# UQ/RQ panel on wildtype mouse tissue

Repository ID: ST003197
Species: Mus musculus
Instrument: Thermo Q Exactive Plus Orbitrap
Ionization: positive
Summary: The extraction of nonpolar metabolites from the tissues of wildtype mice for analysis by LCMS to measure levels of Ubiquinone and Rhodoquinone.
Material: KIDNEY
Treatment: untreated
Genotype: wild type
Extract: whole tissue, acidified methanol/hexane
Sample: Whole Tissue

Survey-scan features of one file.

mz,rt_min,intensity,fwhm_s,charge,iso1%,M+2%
840.573,10.71,7.6e4,5,-,-,-
773.002,10.71,6.7e4,4,-,-,-
766.770,10.71,6.7e4,2,-,-,-
858.533,10.71,6.7e4,1,-,-,-
789.626,10.72,2.1e5,2,-,-,-
815.550,10.72,1.2e5,5,-,-,-
831.583,10.72,1.0e5,10,-,-,-
854.567,10.72,9.0e4,1,-,-,-
913.565,10.73,7.0e4,4,-,-,-
789.649,10.73,2.3e5,1,-,-,-
872.721,10.73,6.3e4,6,-,-,-
820.577,10.73,6.9e4,4,-,-,-
797.531,10.74,1.6e5,2,1,80,-
762.617,10.74,1.1e5,18,-,-,-
817.589,10.74,1.3e5,3,-,-,-
852.558,10.74,8.8e4,4,-,-,-
886.553,10.74,1.3e5,25,-,-,-
817.588,10.75,1.5e5,14,-,-,-
818.578,10.75,6.5e4,1,-,-,-
771.559,10.76,2.2e5,1,-,-,-
942.488,10.76,6.5e4,10,-,-,-
748.248,10.76,7.1e4,6,-,-,-
815.529,10.76,1.0e5,1,-,-,-
890.598,10.76,9.5e4,2,-,-,-
818.586,10.76,7.6e4,1,-,-,-
801.696,10.76,8.6e4,3,-,-,-
771.574,10.77,2.4e5,2,-,-,-
818.596,10.77,8.4e4,1,-,-,-
798.009,10.78,5.8e4,13,-,-,-
884.533,10.78,9.2e4,10,-,-,-
852.548,10.79,7.9e4,4,-,-,-
801.680,10.79,7.5e4,2,-,-,-
815.528,10.79,1.0e5,1,-,-,-
634.529,10.79,7.9e4,36,-,-,-
789.648,10.79,2.4e5,12,-,-,-
858.527,10.80,7.7e4,2,-,-,-
902.572,10.80,7.1e4,7,-,-,-
802.515,10.80,7.1e4,2,-,-,-
876.555,10.80,6.3e4,4,-,-,-
740.303,10.80,6.1e4,7,-,-,-
771.557,10.80,2.2e5,2,-,-,-
854.573,10.81,1.0e5,18,-,-,-
755.573,10.81,9.4e4,5,-,-,-
856.509,10.81,5.8e4,2,-,-,-
831.561,10.82,8.1e4,1,-,-,-
762.611,10.82,1.2e5,13,-,-,-
798.548,10.82,1.1e5,2,-,-,-
798.539,10.82,1.3e5,5,-,-,-
815.529,10.82,1.2e5,1,-,-,-
822.589,10.82,7.2e4,8,-,-,-
800.604,10.82,7.4e4,1,-,-,-
785.582,10.83,1.4e5,58,-,-,-
905.610,10.83,1.2e5,12,-,-,-
795.582,10.83,1.1e5,1,-,-,-
822.460,10.83,8.4e4,9,-,-,-
771.572,10.83,2.2e5,1,-,-,-
913.563,10.83,7.1e4,5,-,-,-
803.503,10.83,8.0e4,5,-,-,-
908.512,10.83,7.1e4,9,-,-,-
907.523,10.83,7.1e4,8,-,-,-
845.537,10.84,1.2e5,15,-,-,-
608.516,10.84,8.5e4,1,-,-,-
852.557,10.84,9.4e4,4,-,-,-
964.530,10.84,1.2e5,10,1,65,-
748.246,10.84,7.2e4,1,-,-,-
771.560,10.84,2.2e5,1,-,-,-
866.459,10.85,6.7e4,3,-,-,-
855.558,10.85,5.8e4,1,-,-,-
839.550,10.85,1.2e5,10,-,-,-
755.567,10.85,9.5e4,1,-,-,-
818.593,10.85,9.1e4,4,-,-,-
815.711,10.85,2.0e5,8,-,-,-
766.306,10.85,8.8e4,3,-,-,-
771.574,10.85,2.4e5,33,-,-,-
906.599,10.86,6.1e4,2,-,-,-
815.551,10.86,9.5e4,5,-,-,-
852.543,10.86,8.4e4,7,1,62,-
863.568,10.86,5.9e4,1,-,-,-
822.590,10.86,6.7e4,3,-,-,-
831.585,10.86,8.5e4,1,-,-,-
907.510,10.86,7.2e4,2,-,-,-
872.720,10.87,6.4e4,13,-,-,-
803.495,10.87,8.3e4,2,-,-,-
890.595,10.88,1.1e5,11,-,-,-
800.540,10.88,7.2e4,2,-,-,-
797.599,10.88,1.5e5,1,-,-,-
798.552,10.88,1.0e5,1,-,-,-
801.698,10.88,8.9e4,6,-,-,-
785.506,10.88,1.1e5,6,-,-,-
820.575,10.88,7.2e4,9,-,-,-
944.496,10.88,6.7e4,2,-,-,-
797.579,10.89,1.6e5,2,-,-,-
831.584,10.89,8.3e4,1,-,-,-
818.578,10.89,6.2e4,4,-,-,-
824.462,10.89,6.3e4,5,-,-,-
815.547,10.89,8.6e4,2,-,-,-
884.524,10.89,7.4e4,1,-,-,-
730.574,10.89,8.8e4,7,-,-,-
801.679,10.89,6.5e4,2,-,-,-
730.563,10.90,8.6e4,1,-,-,-
747.582,10.90,2.4e5,10,-,-,-
748.247,10.90,5.9e4,1,-,-,-
815.712,10.90,1.8e5,6,-,-,-
858.519,10.90,7.5e4,1,-,-,-
868.467,10.90,6.5e4,2,-,-,-
862.628,10.90,6.2e4,4,-,-,-
941.484,10.91,1.1e5,16,-,-,-
824.465,10.91,7.6e4,1,-,-,-
866.460,10.91,7.4e4,5,1,71,-
797.601,10.91,1.4e5,1,-,-,-
799.529,10.91,6.4e4,2,-,-,-
822.606,10.91,6.4e4,1,-,-,-
824.444,10.92,1.0e5,3,-,-,-
845.537,10.92,8.3e4,1,-,-,-
913.581,10.92,8.1e4,4,-,-,-
928.588,10.92,6.1e4,7,-,-,-
803.503,10.93,7.7e4,4,-,-,-
942.481,10.93,6.4e4,5,-,-,-
801.698,10.93,6.6e4,1,-,-,-
905.586,10.93,7.1e4,1,-,-,-
943.485,10.93,1.6e5,7,-,-,-
858.526,10.93,7.7e4,1,-,-,-
785.004,10.93,6.1e4,3,-,-,-
845.550,10.94,6.3e4,1,-,-,-
797.574,10.94,1.2e5,6,-,-,-
824.445,10.94,1.5e5,2,-,-,-
823.446,10.94,1.3e5,5,-,-,-
781.583,10.94,7.7e4,1,-,-,-
802.486,10.94,6.6e4,2,-,-,-
945.485,10.94,1.2e5,6,-,-,-
831.457,10.94,8.0e4,6,-,-,-
830.437,10.94,7.0e4,3,-,-,-
798.441,10.94,6.4e4,3,-,-,-
892.458,10.94,6.2e4,6,-,-,-
854.562,10.94,6.4e4,1,-,-,-
815.686,10.95,1.2e5,1,-,-,-
780.441,10.95,6.9e4,3,-,-,-
868.446,10.95,7.8e4,3,-,-,-
908.500,10.95,6.2e4,6,-,-,-
913.559,10.95,6.1e4,2,-,-,-
870.457,10.95,5.8e4,2,-,-,-
946.491,10.95,6.3e4,3,-,-,-
822.443,10.95,1.8e5,7,-,-,-
825.450,10.95,9.0e4,3,-,-,-
818.567,10.95,5.8e4,1,-,-,-
740.796,10.95,6.4e4,27,-,-,-
799.010,10.95,5.9e4,5,-,-,-
830.556,10.96,1.8e5,2,-,-,-
869.453,10.96,7.3e4,2,-,-,-
798.563,10.96,6.8e4,2,-,-,-
764.009,10.96,6.7e4,7,-,-,-
801.678,10.96,6.6e4,2,-,-,-
826.469,10.96,5.9e4,1,-,-,-
944.484,10.96,1.4e5,8,-,-,-
740.732,10.96,7.5e4,19,-,-,-
848.458,10.96,7.0e4,8,-,-,-
815.684,10.97,1.5e5,3,-,-,-
795.557,10.97,8.4e4,1,-,-,-
800.575,10.97,7.4e4,1,-,-,-
817.592,10.97,9.6e4,2,-,-,-
785.505,10.97,9.0e4,2,-,-,-
787.001,10.97,7.2e4,4,-,-,-
781.559,10.97,6.9e4,2,-,-,-
781.443,10.97,6.3e4,3,-,-,-
852.543,10.97,6.1e4,1,-,-,-
795.005,10.97,6.0e4,5,1,61,-
796.568,10.98,2.7e5,2,-,-,-
789.488,10.98,1.7e5,2,-,-,-
941.488,10.98,8.1e4,1,-,-,-
890.592,10.98,8.9e4,2,-,-,-
834.613,10.99,2.5e5,2,-,-,-
730.573,10.99,8.5e4,5,-,-,-
913.578,10.99,7.7e4,1,-,-,-
860.539,10.99,7.6e4,2,-,-,-
847.462,10.99,5.7e4,4,-,-,-
794.002,10.99,6.9e4,6,-,-,-
781.579,10.99,9.0e4,1,-,-,-
925.512,10.99,7.0e4,15,-,-,-
803.493,10.99,6.5e4,1,-,-,-
824.441,11.00,9.2e4,2,-,-,-
798.544,11.00,9.0e4,2,-,-,-
762.604,11.00,8.5e4,2,-,-,-
942.469,11.00,6.1e4,1,-,-,-
857.511,11.00,6.3e4,2,-,-,-
823.441,11.00,8.2e4,1,-,-,-
801.677,11.00,7.6e4,6,-,-,-
860.526,11.00,5.9e4,1,-,-,-
781.554,11.00,6.6e4,1,-,-,-
850.477,11.00,5.9e4,3,-,-,-
806.875,11.01,6.7e4,2,-,-,-
884.523,11.01,5.7e4,1,-,-,-
757.547,11.01,6.1e4,2,-,-,-
786.009,11.01,7.3e4,10,-,-,-
882.500,11.02,5.8e4,5,-,-,-
730.567,11.02,9.1e4,1,-,-,-
778.011,11.02,5.8e4,3,-,-,-
905.607,11.02,9.4e4,1,-,-,-
824.452,11.02,7.4e4,1,-,-,-
822.456,11.02,6.3e4,3,-,-,-
823.438,11.03,6.4e4,1,-,-,-
800.559,11.03,8.8e4,1,-,-,-
803.489,11.03,7.1e4,2,-,-,-
785.504,11.03,1.2e5,2,-,-,-
798.539,11.03,1.1e5,3,-,-,-
874.482,11.03,6.2e4,1,-,-,-
845.538,11.03,9.6e4,5,-,-,-
794.006,11.03,6.6e4,3,-,-,-
852.539,11.03,6.1e4,3,-,-,-
742.637,11.03,5.8e4,3,-,-,-
815.684,11.04,1.4e5,1,-,-,-
831.563,11.04,7.5e4,7,-,-,-
890.585,11.04,9.8e4,4,-,-,-
806.009,11.04,6.4e4,3,-,-,-
774.832,11.04,6.0e4,6,-,-,-
796.590,11.04,2.7e5,2,-,-,-
854.574,11.04,9.5e4,2,-,-,-
858.507,11.04,7.6e4,2,-,-,-
926.505,11.04,7.1e4,3,-,-,-
789.513,11.04,1.7e5,1,-,-,-
850.479,11.04,8.6e4,9,1,68,-
778.012,11.04,5.9e4,6,-,-,-
719.436,11.05,6.7e4,1,-,-,-
757.549,11.05,6.7e4,2,-,-,-
822.586,11.05,5.7e4,10,-,-,-
773.002,11.05,7.2e4,8,-,-,-
949.497,11.05,6.7e4,5,-,-,-
790.012,11.05,5.7e4,6,-,-,-
730.578,11.05,8.2e4,2,-,-,-
884.528,11.05,8.1e4,4,-,-,-
761.449,11.05,6.2e4,16,-,-,-
765.004,11.05,6.6e4,4,-,-,-
834.587,11.06,2.5e5,8,-,-,-
846.517,11.06,6.0e4,2,-,-,-
874.494,11.06,5.8e4,1,-,-,-
747.562,11.06,2.2e5,3,-,-,-
856.492,11.06,7.3e4,3,-,-,-
814.660,11.06,9.8e4,6,-,-,-
860.531,11.06,9.4e4,8,-,-,-
785.003,11.06,7.4e4,6,-,-,-
730.569,11.06,9.0e4,2,-,-,-
820.570,11.06,6.3e4,9,-,-,-
785.578,11.06,9.5e4,1,-,-,-
926.516,11.07,7.8e4,7,-,-,-
858.507,11.07,9.0e4,5,-,-,-
719.429,11.07,8.4e4,7,-,-,-
857.509,11.07,5.9e4,6,-,-,-
815.710,11.07,1.6e5,2,-,-,-
852.535,11.07,6.5e4,1,-,-,-
781.568,11.07,9.4e4,3,-,-,-
890.562,11.07,8.2e4,1,-,-,-
822.445,11.07,6.3e4,2,-,-,-
789.491,11.07,2.1e5,2,-,-,-
798.533,11.07,1.0e5,4,-,-,-
777.009,11.07,8.2e4,14,-,-,-
797.573,11.08,1.3e5,5,-,-,-
762.603,11.08,8.9e4,8,-,-,-
846.521,11.08,6.1e4,5,-,-,-
806.016,11.08,5.8e4,3,-,-,-
831.555,11.08,8.0e4,1,-,-,-
724.633,11.08,1.2e5,8,-,-,-
785.502,11.08,1.2e5,2,-,-,-
781.551,11.08,8.0e4,1,-,-,-
785.487,11.08,1.1e5,1,-,-,-
949.514,11.08,7.0e4,3,-,-,-
774.004,11.09,6.2e4,17,-,-,-
852.541,11.09,6.2e4,1,-,-,-
789.514,11.09,1.7e5,3,-,-,-
747.583,11.09,2.2e5,1,-,-,-
831.580,11.09,9.0e4,1,-,-,-
786.009,11.10,7.1e4,2,-,-,-
771.554,11.10,2.0e5,1,-,-,-
913.578,11.10,1.1e5,7,-,-,-
835.596,11.10,9.7e4,12,-,-,-
815.523,11.10,8.7e4,1,-,-,-
834.585,11.10,2.5e5,1,-,-,-
801.700,11.10,7.0e4,1,-,-,-
797.579,11.11,1.4e5,1,-,-,-
845.534,11.11,1.1e5,8,-,-,-
852.556,11.11,7.3e4,1,-,-,-
789.489,11.11,1.9e5,1,-,-,-
765.003,11.11,5.8e4,8,-,-,-
747.562,11.11,2.2e5,1,-,-,-
785.007,11.11,7.9e4,3,-,-,-
818.571,11.11,7.3e4,6,-,-,-
934.548,11.12,7.9e4,1,-,-,-
801.677,11.12,7.7e4,2,-,-,-
942.479,11.12,6.4e4,9,-,-,-
757.551,11.12,5.8e4,5,-,-,-
799.527,11.12,7.3e4,4,-,-,-
852.538,11.12,6.5e4,2,-,-,-
757.543,11.12,6.0e4,2,-,-,-
747.583,11.13,2.3e5,2,-,-,-
884.529,11.13,7.3e4,8,-,-,-
866.447,11.13,6.7e4,2,-,-,-
802.513,11.13,5.9e4,1,-,-,-
834.613,11.13,2.8e5,3,-,-,-
890.564,11.13,9.1e4,2,-,-,-
797.563,11.14,1.3e5,2,-,-,-
798.525,11.14,1.1e5,2,-,-,-
803.495,11.14,6.6e4,1,-,-,-
781.566,11.14,1.0e5,2,-,-,-
886.549,11.14,9.8e4,4,-,-,-
801.560,11.14,6.2e4,2,-,-,-
874.490,11.15,6.1e4,5,-,-,-
835.622,11.15,1.1e5,1,-,-,-
815.684,11.15,1.6e5,6,-,-,-
724.633,11.15,1.2e5,6,-,-,-
747.561,11.15,2.3e5,2,-,-,-
831.579,11.15,8.9e4,4,-,-,-
781.576,11.16,8.8e4,2,-,-,-
799.534,11.16,6.0e4,3,-,-,-
814.658,11.16,1.0e5,3,-,-,-
815.710,11.16,1.6e5,1,-,-,-
820.568,11.16,6.0e4,2,-,-,-
815.532,11.16,1.2e5,18,-,-,-
858.510,11.16,9.0e4,6,-,-,-
834.586,11.17,2.7e5,3,-,-,-
907.503,11.17,7.7e4,2,-,-,-
890.587,11.17,9.4e4,2,-,-,-
818.591,11.17,8.3e4,2,-,-,-
742.636,11.17,6.1e4,4,-,-,-
801.700,11.17,7.4e4,1,-,-,-
866.459,11.17,7.1e4,3,-,-,-
747.562,11.17,2.3e5,2,-,-,-
785.506,11.18,9.7e4,1,-,-,-
835.596,11.18,9.7e4,2,-,-,-
852.538,11.18,6.8e4,1,-,-,-
926.524,11.18,6.6e4,1,-,-,-
890.562,11.18,8.0e4,1,-,-,-
907.513,11.18,6.9e4,1,-,-,-
818.572,11.18,6.3e4,1,-,-,-
863.555,11.18,6.1e4,6,-,-,-
798.529,11.18,1.2e5,6,-,-,-
881.511,11.18,6.1e4,2,-,-,-
781.562,11.19,8.9e4,1,-,-,-
884.532,11.19,7.4e4,7,-,-,-
854.577,11.19,9.6e4,10,-,-,-
730.573,11.19,9.2e4,14,-,-,-
785.487,11.20,1.1e5,1,-,-,-
742.636,11.20,5.8e4,1,-,-,-
781.575,11.20,8.0e4,2,-,-,-
747.584,11.20,2.4e5,1,-,-,-
762.596,11.20,1.0e5,5,-,-,-
940.506,11.20,5.7e4,8,-,-,-
796.563,11.21,2.7e5,1,1,47,-
814.654,11.21,8.8e4,4,-,-,-
907.506,11.21,6.9e4,5,-,-,-
747.562,11.22,2.2e5,1,-,-,-
815.710,11.22,1.9e5,4,-,-,-
878.554,11.22,6.0e4,1,-,-,-
850.499,11.22,7.2e4,3,-,-,-
803.490,11.23,5.8e4,1,-,-,-
866.446,11.23,7.7e4,2,-,-,-
872.713,11.23,6.1e4,16,-,-,-
747.584,11.23,2.5e5,1,-,-,-
860.529,11.23,9.6e4,7,-,-,-
840.567,11.23,5.8e4,7,-,-,-
799.526,11.23,5.8e4,3,-,-,-
881.504,11.23,7.4e4,2,-,-,-
852.558,11.24,6.1e4,1,-,-,-
747.563,11.24,2.2e5,1,-,-,-
789.513,11.24,1.8e5,14,-,-,-
781.565,11.24,9.8e4,2,-,-,-
852.536,11.24,6.3e4,4,-,-,-
785.507,11.25,8.8e4,2,-,-,-
747.583,11.25,2.4e5,1,-,-,-
815.684,11.25,1.6e5,4,-,-,-
817.592,11.25,1.3e5,16,-,-,-
801.702,11.25,7.4e4,1,-,-,-
797.566,11.26,1.5e5,1,-,-,-
690.504,11.26,8.3e4,13,-,-,-
803.504,11.26,6.7e4,3,-,-,-
801.546,11.26,8.4e4,10,-,-,-
966.497,11.26,6.0e4,7,-,-,-
818.594,11.27,7.9e4,3,-,-,-
785.577,11.27,1.3e5,13,-,-,-
798.528,11.27,1.1e5,3,-,-,-
815.709,11.27,1.6e5,2,-,-,-
950.505,11.27,6.8e4,5,-,-,-
862.516,11.27,6.8e4,1,-,-,-
835.585,11.27,1.0e5,1,-,-,-
890.563,11.27,8.4e4,1,-,-,-
866.444,11.27,6.8e4,2,-,-,-
846.524,11.27,5.7e4,1,-,-,-
835.597,11.28,1.2e5,6,-,-,-
773.000,11.28,6.5e4,15,-,-,-
858.513,11.28,8.1e4,3,-,-,-
814.664,11.29,9.2e4,3,-,-,-
785.507,11.29,8.7e4,1,-,-,-
742.636,11.29,6.4e4,4,-,-,-
840.565,11.29,6.7e4,11,-,-,-
818.571,11.29,7.9e4,2,-,-,-
863.550,11.29,5.8e4,1,-,-,-
931.525,11.30,6.7e4,5,-,-,-
798.520,11.30,1.0e5,1,-,-,-
850.495,11.30,7.2e4,4,-,-,-
966.493,11.30,6.3e4,3,-,-,-
815.709,11.31,1.7e5,1,-,-,-
781.570,11.31,1.0e5,5,-,-,-
803.506,11.31,6.3e4,1,-,-,-
